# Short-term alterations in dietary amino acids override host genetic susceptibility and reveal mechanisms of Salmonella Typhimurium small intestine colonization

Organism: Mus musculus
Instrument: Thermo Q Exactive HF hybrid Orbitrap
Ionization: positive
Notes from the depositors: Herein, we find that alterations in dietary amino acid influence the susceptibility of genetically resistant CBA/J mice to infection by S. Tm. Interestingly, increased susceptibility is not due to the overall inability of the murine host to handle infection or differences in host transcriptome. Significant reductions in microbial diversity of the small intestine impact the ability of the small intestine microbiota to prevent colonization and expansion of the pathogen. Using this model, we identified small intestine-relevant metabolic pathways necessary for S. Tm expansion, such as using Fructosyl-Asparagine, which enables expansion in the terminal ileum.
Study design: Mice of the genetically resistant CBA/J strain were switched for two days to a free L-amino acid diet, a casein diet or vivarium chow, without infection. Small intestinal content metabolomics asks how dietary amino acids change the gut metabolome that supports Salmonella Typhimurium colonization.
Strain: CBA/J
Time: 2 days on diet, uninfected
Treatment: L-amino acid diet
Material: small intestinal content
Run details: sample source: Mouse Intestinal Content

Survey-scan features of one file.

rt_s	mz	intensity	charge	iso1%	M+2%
518	187.1260	2.8e6	-	-	-
518	473.2830	2.5e6	1	20	-
518	304.1727	6.6e5	-	-	-
518	346.1720	6.6e5	1	18	-
519	170.0924	1.0e6	1	10	-
519	408.2240	9.3e5	-	-	-
519	854.4037	5.2e5	-	-	-
519	797.6871	1.6e6	3	139	-
519	244.1292	9.9e5	1	13	-
519	544.2878	6.6e5	1	29	-
519	240.0979	4.9e5	-	-	-
519	174.0762	1.6e6	1	9	-
519	255.1339	1.1e6	1	13	-
519	798.6898	8.3e5	-	-	-
519	206.6537	4.5e5	-	-	-
520	389.2392	8.2e5	-	-	-
520	334.1243	4.7e5	-	-	-
520	617.3615	1.3e6	1	32	-
520	216.1470	5.2e5	2	29	-
521	86.0969	3.8e6	1	7	-
521	458.2971	1.3e6	-	-	-
521	235.0925	1.2e6	1	11	-
521	203.1391	7.9e5	1	14	-
521	234.1084	2.4e6	1	9	-
521	103.1231	2.0e6	1	6	-
521	190.0823	1.1e6	1	7	-
521	248.1241	1.1e6	1	12	-
521	332.1563	2.9e6	1	13	4
521	343.1611	1.4e6	1	17	-
521	440.2251	5.7e5	1	20	-
522	118.0861	8.5e5	-	-	-
522	388.2552	1.4e6	1	20	-
522	174.1602	5.5e5	-	-	-
522	259.0860	4.7e5	-	-	-
522	512.2761	5.7e5	-	-	-
522	259.1288	1.1e6	-	-	-
523	374.2398	3.2e6	1	17	-
523	372.1876	1.1e6	-	-	-
523	716.8929	9.8e5	2	78	-
523	402.2458	5.9e5	1	21	-
523	288.1552	1.5e6	1	15	-
523	239.1502	5.1e5	1	17	-
523	319.1400	1.2e6	-	-	-
523	511.7745	1.0e6	-	-	-
524	611.7979	5.7e5	2	38	-
524	239.1390	5.4e5	1	14	-
524	416.2614	3.1e6	1	20	-
524	262.1033	1.4e6	1	10	-
524	358.1719	8.3e5	-	-	-
524	349.1604	1.7e6	1	18	-
524	611.2963	8.8e5	1	25	-
524	338.1821	5.5e5	1	17	-
525	260.1969	2.2e6	1	13	-
525	356.1926	8.6e5	-	-	-
525	369.2495	7.5e5	1	21	-
525	412.2188	1.3e6	1	22	-
525	185.1286	6.3e5	-	-	-
525	189.1346	5.4e5	-	-	-
526	287.1349	5.8e5	1	12	-
526	572.3399	5.4e5	2	57	-
526	426.2092	1.6e6	-	-	-
526	317.2182	1.0e6	1	14	-
526	269.1128	6.0e5	1	16	-
527	188.1394	7.1e5	-	-	-
527	788.3415	5.9e5	1	29	-
527	126.0913	5.7e5	-	-	-
527	309.1291	8.5e5	-	-	-
527	310.0960	7.7e5	-	-	-
527	391.1708	5.2e5	1	22	-
527	161.1285	2.1e6	-	-	-
528	74.0964	3.8e6	-	-	-
528	176.1475	5.2e5	-	-	-
528	223.1665	5.6e5	-	-	-
528	313.1141	5.5e5	-	-	-
528	530.3044	1.4e6	-	-	-
528	161.1284	1.8e6	-	-	-
528	435.2018	9.6e5	1	21	-
528	299.0848	8.6e5	1	11	-
529	351.1759	1.2e6	-	-	-
529	337.1438	8.9e5	-	-	-
529	625.8219	5.6e5	1	29	-
529	84.0448	5.6e5	-	-	-
529	591.3399	5.3e5	3	112	-
529	306.1293	4.6e5	-	-	-
529	566.2566	1.6e6	2	52	-
529	896.4647	5.3e5	2	85	-
529	846.3935	1.0e6	2	96	-
529	886.5060	8.5e5	2	103	-
529	302.1345	6.0e5	1	13	-
529	304.1502	3.3e6	1	14	-
530	553.1986	1.8e6	-	-	-
530	163.0713	1.0e6	-	-	-
530	873.4132	8.8e5	3	177	-
530	756.3944	5.7e5	1	47	-
530	575.2982	4.5e5	2	68	-
531	276.1190	2.5e6	1	15	-
531	204.0980	1.4e6	-	-	-
531	235.0924	7.6e5	-	-	-
531	277.0940	4.4e5	-	-	-
531	365.1818	1.1e6	-	-	-
